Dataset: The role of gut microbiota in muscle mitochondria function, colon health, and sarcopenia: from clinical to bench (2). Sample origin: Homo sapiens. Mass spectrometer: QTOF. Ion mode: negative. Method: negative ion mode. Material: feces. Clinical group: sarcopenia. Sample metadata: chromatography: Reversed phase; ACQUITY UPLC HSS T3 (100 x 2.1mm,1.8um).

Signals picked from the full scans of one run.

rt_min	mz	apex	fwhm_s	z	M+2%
0.69	980.013	1.8e3	25	1	-
0.69	61.989	1.7e3	3	-	-
0.70	478.982	3.6e3	3	1	24
0.70	145.098	2.5e3	3	-	-
0.70	381.005	2.0e3	4	-	-
0.71	156.991	4.1e4	3	1	5
0.71	141.017	1.6e4	3	1	-
0.71	59.015	1.6e4	3	-	-
0.71	494.956	1.1e4	3	1	29
0.71	352.944	4.7e3	2	-	-
0.71	450.921	3.3e3	2	-	-
0.71	434.946	2.1e3	2	-	-
0.71	336.970	1.9e3	3	-	-
0.71	592.932	1.8e3	2	1	43
0.71	548.898	1.5e3	2	-	-
0.71	254.968	1.4e3	3	-	-
0.72	396.979	1.1e4	3	1	23
0.72	159.966	2.2e3	4	-	-
0.72	299.002	1.4e4	4	1	18
0.72	79.958	1.5e3	5	-	-
0.73	202.027	1.5e4	7	-	-
0.73	283.028	4.3e3	6	1	13
0.73	538.990	3.2e3	6	1	50
0.73	240.018	2.7e3	3	-	-
0.73	636.967	1.5e3	6	1	62
0.74	222.008	8.0e3	3	1	-
0.74	132.031	4.7e3	3	-	-
0.74	259.963	4.1e3	3	-	-
0.75	343.037	3.2e4	2	1	23
0.75	146.046	1.8e4	3	1	-
0.75	176.981	1.0e4	3	1	39
0.75	108.903	5.0e3	2	-	-
0.75	152.937	4.3e3	2	-	-
0.75	110.900	3.9e3	2	-	-
0.75	154.934	3.8e3	2	-	-
0.75	193.035	3.2e3	3	-	-
0.75	301.026	2.5e3	2	1	30
0.75	192.958	2.0e3	2	-	-
0.75	318.992	2.0e3	2	-	-
0.75	337.077	2.0e3	2	-	-
0.75	377.085	1.9e3	2	-	-
0.75	92.929	1.7e3	2	-	-
0.76	359.014	3.0e3	2	1	-
0.76	227.023	2.3e3	2	-	-
0.76	230.051	1.8e3	3	-	-
0.76	185.022	1.5e3	3	-	-
0.77	201.026	1.2e5	6	-	-
0.77	203.024	1.0e4	7	1	-
0.77	217.003	9.0e3	7	1	-
0.77	132.947	3.0e3	4	-	-
0.77	228.036	1.8e3	3	1	-
0.77	299.003	1.3e4	3	-	-
0.77	396.979	8.9e3	2	-	-
0.77	120.064	4.6e3	5	-	-
0.77	184.002	3.8e3	4	-	-
0.77	281.978	1.8e3	3	-	-
0.77	159.966	1.6e3	2	-	-
0.78	156.991	4.5e4	2	1	4
0.78	59.015	1.6e4	2	-	-
0.78	141.017	1.0e4	3	-	-
0.78	494.956	9.5e3	2	1	-
0.78	450.921	5.6e3	2	-	-
0.78	352.945	5.2e3	2	-	-
0.78	548.897	2.5e3	2	-	-
0.78	434.947	1.8e3	2	-	-
0.78	254.968	1.8e3	2	-	-
0.78	592.932	1.5e3	2	-	-
0.78	336.970	1.5e3	2	-	-
0.78	218.040	1.4e3	3	-	-
0.80	300.049	2.6e3	2	-	-
0.80	263.097	1.4e3	2	-	-
0.81	152.083	4.2e3	2	-	-
0.81	114.056	2.7e3	3	-	-
0.81	112.052	1.7e3	3	-	-
0.81	131.083	1.6e3	6	-	-
0.82	139.051	1.8e4	2	1	-
0.82	128.072	5.4e3	4	1	-
0.82	95.062	5.1e3	2	-	-
0.82	163.062	2.3e3	3	-	-
0.82	187.108	2.1e3	3	-	-
0.82	169.062	1.9e3	3	-	-
0.82	158.082	1.9e3	3	-	-
0.82	89.025	1.8e3	13	-	-
0.82	173.093	1.6e3	2	-	-
0.82	149.046	1.4e3	3	-	-
0.82	119.036	1.3e3	4	-	-
0.82	202.073	2.3e5	2	1	-
0.82	290.087	5.4e3	4	1	-
0.82	102.056	4.1e3	3	-	-
0.82	132.030	2.6e3	3	-	-
0.82	136.992	2.5e3	3	-	-
0.82	405.150	2.3e3	2	-	-
0.82	193.072	2.2e3	4	-	-
0.82	423.161	2.0e3	2	-	-
0.82	84.046	2.0e3	2	-	-
0.82	156.067	1.7e3	2	-	-
0.82	223.046	1.4e3	3	-	-
0.82	353.108	1.3e3	3	-	-
0.83	194.997	7.1e4	2	1	3
0.83	116.072	6.6e3	3	-	-
0.83	88.041	5.4e3	3	-	-
0.83	260.078	4.4e3	3	1	-
0.83	158.046	2.9e3	3	-	-
0.83	115.040	2.8e3	2	-	-
0.83	193.035	2.4e3	2	-	-
0.83	200.056	1.9e3	4	-	-
0.84	174.041	3.6e4	2	1	-
0.84	130.051	7.7e3	2	-	-
0.84	240.018	3.9e3	3	-	-
0.84	172.062	2.9e3	4	-	-
0.84	191.056	2.4e3	2	-	-
0.84	337.077	2.2e3	3	1	-
0.84	115.004	2.2e3	3	-	-
0.84	87.009	1.9e3	4	-	-
0.84	399.113	1.5e3	4	-	-
0.85	204.087	6.5e3	2	-	-
0.85	184.073	5.4e3	2	-	-
0.85	128.036	4.9e3	4	-	-
0.85	140.083	3.3e3	2	-	-
0.85	215.056	3.3e3	3	-	-
0.85	80.966	3.3e3	4	-	-
0.85	85.030	3.1e3	3	-	-
0.85	167.021	2.9e3	2	-	-
0.85	435.127	2.0e3	2	-	-
0.85	103.040	1.9e3	3	-	-
0.85	101.025	1.9e3	5	-	-
0.85	152.986	1.8e3	2	-	-
0.85	227.023	1.5e3	3	-	-
0.85	258.992	1.5e3	2	-	-
0.85	185.022	1.5e3	3	-	-
0.85	292.102	1.4e3	3	-	-
0.85	339.095	1.3e3	2	-	-
0.86	147.030	1.4e4	2	1	-
0.86	222.008	8.6e3	3	1	5
0.86	160.062	3.1e3	4	-	-
0.86	129.020	2.9e3	2	-	-
0.86	197.068	2.4e3	2	-	-
0.86	189.040	1.9e3	3	-	-
0.86	243.062	1.7e3	3	-	-
0.86	167.002	1.7e3	2	-	-
0.86	181.017	1.6e3	2	-	-
0.86	135.031	1.5e3	4	-	-
0.87	188.056	9.0e3	3	1	-
0.87	111.020	1.8e3	4	-	-
0.88	151.026	3.2e3	7	-	-
0.89	201.025	1.6e4	3	1	11
0.89	343.036	1.1e4	2	1	29
0.89	217.003	1.0e4	2	1	-
0.89	346.011	5.7e3	2	1	31
0.89	204.000	3.1e3	2	-	-
0.89	359.014	2.0e3	2	-	-
0.89	176.981	1.4e3	3	-	-
0.90	219.978	1.8e3	4	-	-
0.92	146.966	2.2e3	5	-	-
0.92	245.013	1.6e3	3	-	-
1.00	139.051	3.0e3	4	-	-
1.02	159.066	5.1e3	4	-	-
1.02	189.957	2.2e3	12	-	-
1.03	249.978	2.4e3	13	-	-
1.09	141.868	3.2e3	5	-	-
1.09	219.850	3.0e3	4	-	-
1.09	143.865	2.1e3	5	-	-
1.10	197.808	1.5e4	2	-	-
1.10	195.811	1.2e4	2	-	-
1.10	160.842	1.0e4	3	-	-
1.10	162.839	8.6e3	3	-	-
1.10	199.805	6.6e3	2	-	-
1.10	164.836	2.2e3	3	-	-
1.11	98.957	2.4e3	7	-	-
1.11	435.127	1.4e3	2	-	-
1.12	96.961	8.4e4	4	-	-
1.12	188.056	1.8e4	2	1	-
1.12	135.031	9.0e3	2	-	-
1.12	183.016	5.4e3	2	-	-
1.12	167.021	4.9e3	2	-	-
1.12	180.067	3.8e3	2	-	-
1.12	122.025	3.2e3	2	-	-
1.12	111.021	3.0e3	2	-	-
1.12	78.035	2.8e3	2	-	-
1.12	204.087	2.7e3	2	-	-
1.12	197.068	2.1e3	3	-	-
1.12	144.066	1.9e3	3	-	-
1.12	160.062	1.9e3	3	-	-
1.12	128.036	1.8e3	3	-	-
1.13	61.989	2.1e3	3	-	-
1.14	151.026	5.6e4	3	1	-
1.14	160.044	3.2e3	3	-	-
1.14	279.038	2.9e3	3	-	-
1.14	108.020	2.6e3	3	-	-
1.14	306.058	2.4e3	3	-	-
1.15	243.062	4.2e3	3	1	-
1.15	155.046	2.2e3	3	-	-
1.17	168.047	3.2e3	3	-	-
1.18	283.930	2.5e3	3	-	-
1.18	285.928	1.5e3	3	-	-
1.18	321.904	1.4e3	3	-	-
1.19	159.066	5.2e4	3	1	1
1.19	245.013	3.3e3	3	1	-
1.19	319.908	1.7e3	3	-	-
1.20	175.025	2.4e4	3	1	-
1.20	130.088	1.5e4	3	1	-
1.20	157.014	9.0e3	4	1	-
1.20	87.045	2.2e3	4	-	-
1.20	131.035	1.8e3	4	-	-
1.23	125.874	1.8e3	24	-	-
1.24	121.045	4.9e4	4	1	1
1.24	77.055	8.7e3	4	1	-
1.24	245.909	4.9e3	4	1	67
1.24	281.886	4.6e3	4	1	98
1.24	102.028	3.1e3	4	-	-
1.25	201.077	2.3e3	4	-	-
1.26	117.020	4.2e3	4	-	-
1.26	216.088	1.5e3	4	-	-
1.27	161.045	2.1e3	5	-	-
1.28	157.051	2.2e3	5	-	-
1.28	254.070	1.7e3	3	-	-
1.29	227.067	2.3e3	4	-	-
1.31	227.904	1.5e3	9	-	-
1.34	176.986	2.2e4	3	1	4
1.34	79.958	1.2e4	6	-	-
1.41	103.040	4.1e3	5	-	-
1.44	251.078	9.3e3	4	1	-
1.45	202.072	4.5e3	6	1	-
1.47	159.066	7.1e3	7	1	-
1.48	180.053	1.5e3	5	-	-
1.48	196.048	1.4e3	6	-	-
1.49	266.089	6.1e3	5	1	-
1.50	319.049	3.8e3	7	1	-
1.54	215.886	2.9e3	5	1	64
1.54	251.863	1.5e3	5	-	-
1.55	253.860	1.6e3	4	-	-
1.56	147.067	2.5e3	5	-	-
1.57	182.045	2.0e3	8	-	-
1.60	197.032	3.0e3	5	-	-
1.61	181.037	7.4e3	4	-	-
1.65	221.850	2.6e3	27	-	-
1.71	291.876	2.2e3	4	-	-
1.71	293.873	1.8e3	4	-	-
1.72	131.035	1.9e4	4	1	-
1.72	87.046	1.1e4	4	1	-
1.72	255.899	2.1e3	4	-	-
1.75	117.056	1.7e4	4	1	-
1.75	241.920	2.3e3	4	-	-
1.75	243.916	1.7e3	4	-	-
1.80	147.046	1.5e3	4	-	-
1.80	255.123	1.4e3	5	-	-
1.81	164.072	2.9e4	4	1	-
1.81	230.013	1.3e3	6	-	-
1.85	165.042	2.8e3	4	-	-
1.87	241.083	1.2e4	3	1	-
1.87	277.059	6.1e3	3	1	29
1.87	365.947	4.3e3	3	1	56
1.87	401.924	2.6e3	3	-	-
1.87	301.104	2.4e3	3	1	-
1.87	403.920	2.4e3	3	-	-
1.87	61.989	2.0e3	5	-	-
1.87	173.082	1.5e3	3	-	-
1.88	304.078	1.4e3	3	-	-
1.89	108.046	1.6e3	4	-	-
1.90	152.036	2.8e3	5	-	-
1.90	249.978	1.7e3	107	-	-
1.95	283.039	6.9e3	5	1	-
1.95	189.957	1.4e3	77	-	-
2.03	131.035	2.7e4	3	1	-
2.03	87.046	1.4e4	4	1	-
2.03	158.082	7.4e3	3	1	-
2.03	255.899	2.2e3	3	-	-
2.03	291.876	1.9e3	3	-	-
2.03	113.025	1.7e3	4	-	-
2.03	257.897	1.3e3	3	-	-
2.04	293.873	1.6e3	3	-	-
2.05	218.103	8.5e3	3	1	-
2.15	216.088	2.0e3	5	-	-
2.16	117.056	2.3e3	4	-	-
2.19	229.155	1.5e3	4	-	-
2.27	160.040	1.4e4	3	1	-
2.27	206.046	7.3e3	3	1	-
2.27	178.050	1.8e3	4	-	-
2.27	162.056	1.5e3	3	-	-
2.32	195.053	4.1e4	2	1	-
2.32	180.029	2.2e3	3	-	-
2.32	184.062	2.1e3	3	-	-
2.33	211.047	4.9e3	3	1	-
2.36	208.114	4.9e3	3	1	-
2.37	129.056	3.6e3	5	-	-
2.38	203.083	1.9e3	3	-	-
2.38	149.028	1.3e3	4	-	-
2.39	117.056	3.3e3	4	-	-
2.40	145.051	2.1e3	3	-	-
2.43	198.033	3.2e3	3	-	-
2.44	232.120	3.0e5	3	1	1
2.44	295.115	1.8e4	3	1	-
2.44	356.984	9.3e3	3	1	54
2.44	321.006	9.3e3	3	1	27
2.44	268.095	7.3e3	3	-	-
2.44	465.245	6.4e3	2	1	-
2.44	392.960	4.0e3	3	1	110
2.44	285.030	3.3e3	3	1	-
2.44	330.086	3.1e3	3	1	-
2.44	102.056	3.0e3	3	-	-
2.44	270.093	2.5e3	3	-	-
2.44	317.096	2.3e3	3	-	-
2.44	352.068	2.2e3	3	-	-
2.44	346.111	2.0e3	3	-	-
2.44	375.025	1.5e3	3	-	-
2.44	487.226	1.4e3	2	-	-
2.45	61.989	4.0e3	3	-	-
2.45	290.077	1.6e3	3	-	-
2.49	143.865	2.8e3	72	-	-
2.49	158.082	1.7e3	3	-	-
2.51	222.077	2.6e3	3	-	-
2.52	145.051	2.2e4	3	1	-
2.52	101.061	6.9e3	3	1	-
2.52	267.936	2.4e3	3	-	-
2.52	269.915	1.7e3	4	-	-
2.52	305.892	1.6e3	3	-	-
2.53	143.071	3.7e4	3	1	-
2.53	269.932	1.9e3	3	-	-
2.53	172.098	1.7e3	3	-	-
2.53	97.066	1.4e3	3	-	-
2.54	144.045	2.2e3	4	-	-
2.57	129.056	4.7e3	5	1	-
2.58	123.045	1.8e4	3	1	-
2.58	225.076	1.4e4	3	1	-
2.58	163.076	5.6e3	3	1	-
2.58	101.025	4.6e3	3	-	-
2.58	207.066	4.5e3	3	1	-
2.58	451.160	3.3e3	2	1	-
2.58	349.941	3.1e3	3	1	62
2.58	261.053	3.0e3	3	1	31
2.58	385.917	2.9e3	3	-	-
2.58	387.915	2.6e3	3	-	-
2.58	270.061	1.4e3	3	-	-
2.68	257.139	5.6e3	3	1	-
2.69	325.007	1.4e3	3	-	-
2.69	157.087	1.4e3	3	-	-
2.74	284.125	1.3e3	3	-	-
2.82	141.868	4.0e3	55	-	-
2.83	145.051	1.6e3	3	-	-
2.90	369.028	3.6e3	3	1	-
2.94	206.046	1.6e3	3	-	-
3.03	233.086	1.9e3	3	-	-
3.03	183.083	9.2e4	3	1	1
3.03	139.093	5.2e3	3	1	-
3.03	343.923	2.2e3	3	-	-
3.03	345.920	1.9e3	3	-	-
3.04	182.076	1.9e3	3	-	-
3.04	245.013	1.8e3	4	-	-
3.04	263.103	1.5e3	3	-	-
3.06	338.892	2.9e3	3	-	-
3.06	340.889	2.6e3	3	1	36
3.07	178.051	1.0e5	3	1	1
3.07	134.061	6.7e3	3	1	-
3.07	263.028	1.6e3	3	-	-
3.08	289.071	4.6e3	3	1	-
3.08	159.066	4.1e3	3	-	-
3.08	229.098	2.8e3	3	-	-
3.09	87.046	8.9e3	4	-	-
3.11	399.038	3.1e3	3	1	-
3.12	151.040	1.5e4	3	1	-
3.12	311.881	5.1e3	3	1	85
3.12	107.051	4.7e3	3	1	-
3.12	121.029	1.5e3	3	-	-
3.12	315.876	1.4e3	3	-	-
3.13	201.113	6.0e3	3	1	-
3.22	209.082	1.9e3	3	-	-
3.23	245.012	2.3e3	3	-	-
3.23	323.125	2.1e3	2	-	-
3.25	285.171	8.7e4	2	1	1
3.25	321.147	1.1e4	3	1	31
3.25	446.011	5.3e3	2	1	86
3.25	348.166	4.8e3	2	1	-
3.25	61.989	3.8e3	3	-	-
3.25	410.034	3.0e3	3	1	65
3.25	450.006	1.6e3	2	-	-
3.26	333.134	2.1e3	3	1	-
3.27	305.069	1.7e3	3	-	-
3.31	217.107	2.2e3	3	-	-
3.31	269.102	1.5e3	3	-	-
3.33	207.066	1.5e3	2	-	-
3.36	107.051	3.0e4	3	1	-
3.36	311.881	4.7e3	3	1	88
3.36	131.071	3.0e3	3	-	-
3.36	139.040	2.5e3	3	-	-
3.36	121.029	2.4e3	3	-	-
3.36	93.035	1.7e3	3	-	-
3.37	152.036	2.6e3	3	-	-
3.37	151.040	1.5e3	2	-	-
3.37	377.134	1.8e3	3	1	-
3.40	172.098	3.0e3	3	-	-
3.40	459.998	1.6e3	3	-	-
3.40	458.001	1.5e3	3	-	-
3.41	432.980	1.4e3	3	-	-
3.42	203.129	7.0e3	3	1	-
3.42	239.059	1.7e3	4	-	-
3.46	101.025	2.0e3	3	-	-
3.47	209.082	2.7e4	3	1	-
3.47	333.946	1.9e3	3	-	-
3.47	371.920	1.8e3	3	-	-
3.47	369.923	1.6e3	3	-	-
